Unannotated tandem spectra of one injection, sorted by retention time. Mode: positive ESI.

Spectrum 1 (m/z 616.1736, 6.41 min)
#mass,norm. int. %
177.112,5
393.969,13
413.975,8
415.961,7
455.987,6
457.989,5
460.220,5
475.987,6
477.991,11
540.004,29
557.161,44
558.011,15
558.166,20
614.179,7
616.174,100

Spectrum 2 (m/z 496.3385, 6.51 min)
#mass,norm. int. %
86.098,6
104.108,31
124.999,14
136.042,7
166.061,4
181.025,8
184.073,100
185.079,8
240.101,7
353.303,5
435.225,7
436.214,4
494.367,11
496.340,19

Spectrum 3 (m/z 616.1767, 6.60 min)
#mass,norm. int. %
329.957,6
393.966,10
413.976,12
415.977,8
455.985,12
475.996,8
477.229,14
477.989,15
495.234,7
517.172,12
540.003,24
557.166,30
558.008,12
558.166,19
616.176,100

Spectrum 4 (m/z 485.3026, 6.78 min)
#mass,norm. int. %
120.967,11
154.942,11
172.951,10
176.992,41
190.961,9
210.969,14
228.978,16
294.315,21
308.944,14
312.325,12
341.306,31
342.309,10
427.260,9
445.269,100
446.275,11
461.233,28
479.245,28
480.248,11

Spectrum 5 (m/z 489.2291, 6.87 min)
#mass,norm. int. %
136.931,9
150.947,21
168.956,28
176.992,25
186.968,31
204.979,31
224.987,12
242.993,16
320.331,100
321.336,21
338.342,31
339.221,9
340.223,8
433.199,11
445.268,52
446.265,7
475.214,27
489.226,14

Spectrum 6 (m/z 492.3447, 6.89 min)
#mass,norm. int. %
150.946,6
155.012,7
156.962,7
168.957,8
184.073,4
186.968,10
204.975,9
242.994,8
320.331,100
321.335,23
338.343,27
339.345,6
418.303,6
433.209,5
463.220,6
474.336,4
475.212,6
492.346,17

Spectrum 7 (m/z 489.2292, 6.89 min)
#mass,norm. int. %
150.946,11
168.957,13
176.992,12
186.967,18
195.000,6
204.978,13
224.984,7
242.994,11
320.330,100
321.332,13
338.342,24
339.222,14
418.309,9
445.269,34
446.268,7
474.334,10
475.212,24
489.225,11

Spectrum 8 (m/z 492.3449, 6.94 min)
#mass,norm. int. %
98.985,5
107.083,3
150.948,6
155.009,11
168.957,6
184.072,4
186.967,9
204.980,7
242.998,3
320.331,100
321.335,34
338.342,28
339.347,10
418.309,7
474.339,6
475.212,5
475.335,5
492.350,9

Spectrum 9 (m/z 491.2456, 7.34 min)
#mass,norm. int. %
136.932,5
150.946,13
155.012,6
168.956,10
186.968,15
204.977,10
224.983,4
242.994,7
322.346,100
323.350,14
340.357,29
420.328,7
435.220,5
445.277,3
473.234,4
476.349,6
477.228,5

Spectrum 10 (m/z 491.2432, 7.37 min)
#mass,norm. int. %
150.949,9
155.011,5
168.956,14
186.969,18
204.978,14
242.994,10
322.348,100
323.349,16
339.219,9
340.353,17
420.322,6
477.226,5
491.250,6

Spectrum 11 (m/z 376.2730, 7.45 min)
#mass,norm. int. %
112.029,6
131.001,18
135.115,7
149.012,29
167.022,8
207.135,4
223.048,12
244.151,10
265.253,5
321.207,20
322.212,4
339.221,100
339.288,4
340.224,30
341.220,5
357.231,37
358.234,7
376.271,8

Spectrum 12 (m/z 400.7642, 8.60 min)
#mass,norm. int. %
86.096,8
115.962,6
117.957,6
124.999,14
148.960,4
184.073,100
185.079,6
195.066,4
221.030,4
255.997,4
264.267,14
378.757,4

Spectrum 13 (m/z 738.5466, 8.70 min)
#mass,norm. int. %
184.073,5
185.077,1
484.318,1
555.521,1
738.548,100

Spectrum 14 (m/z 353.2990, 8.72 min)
#mass,norm. int. %
82.067,5
86.096,9
124.999,19
184.073,100
185.080,10
264.267,44
265.269,11

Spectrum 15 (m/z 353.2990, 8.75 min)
#mass,norm. int. %
86.098,6
124.999,16
184.073,100
185.074,5
264.267,25
265.275,4
284.294,21
285.299,4

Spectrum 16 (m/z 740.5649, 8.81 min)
#mass,norm. int. %
184.075,9
264.271,2
486.340,1
738.547,29
740.563,100

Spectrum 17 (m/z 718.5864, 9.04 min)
#mass,norm. int. %
184.073,100
185.075,6
252.268,6
264.267,28
265.269,6
266.284,5
272.258,3
282.276,5
284.295,4
518.490,6
520.506,4
536.503,5
537.505,2
538.520,18
539.520,7
556.527,6
575.501,10
576.505,5

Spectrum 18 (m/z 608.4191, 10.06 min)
#mass,norm. int. %
605.394,3
608.418,100

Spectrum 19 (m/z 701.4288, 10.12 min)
#mass,norm. int. %
184.073,23
313.278,6
478.324,7
645.367,100
646.369,42
647.382,7
648.361,4

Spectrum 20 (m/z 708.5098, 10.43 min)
#mass,norm. int. %
439.200,11
440.207,6
495.263,59
496.268,23
497.276,8
551.329,99
552.337,29
553.331,6
607.388,100
608.393,45
609.391,8
643.528,11
663.451,99
664.451,30
665.459,13
692.415,4

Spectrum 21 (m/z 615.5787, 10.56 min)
#mass,norm. int. %
615.463,2
615.580,100

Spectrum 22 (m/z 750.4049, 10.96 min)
#mass,norm. int. %
709.378,100
710.384,42
711.379,42
712.382,18
713.386,3

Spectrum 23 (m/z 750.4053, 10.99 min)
#mass,norm. int. %
709.379,100
710.381,45
711.379,49
712.381,19
713.381,3

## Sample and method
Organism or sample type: Homo sapiens
MS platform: impact
Study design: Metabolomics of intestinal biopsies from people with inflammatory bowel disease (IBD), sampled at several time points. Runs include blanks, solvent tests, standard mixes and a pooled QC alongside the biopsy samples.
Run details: clinical group: inflammatory bowel disease; material: intestinal biopsy
Repository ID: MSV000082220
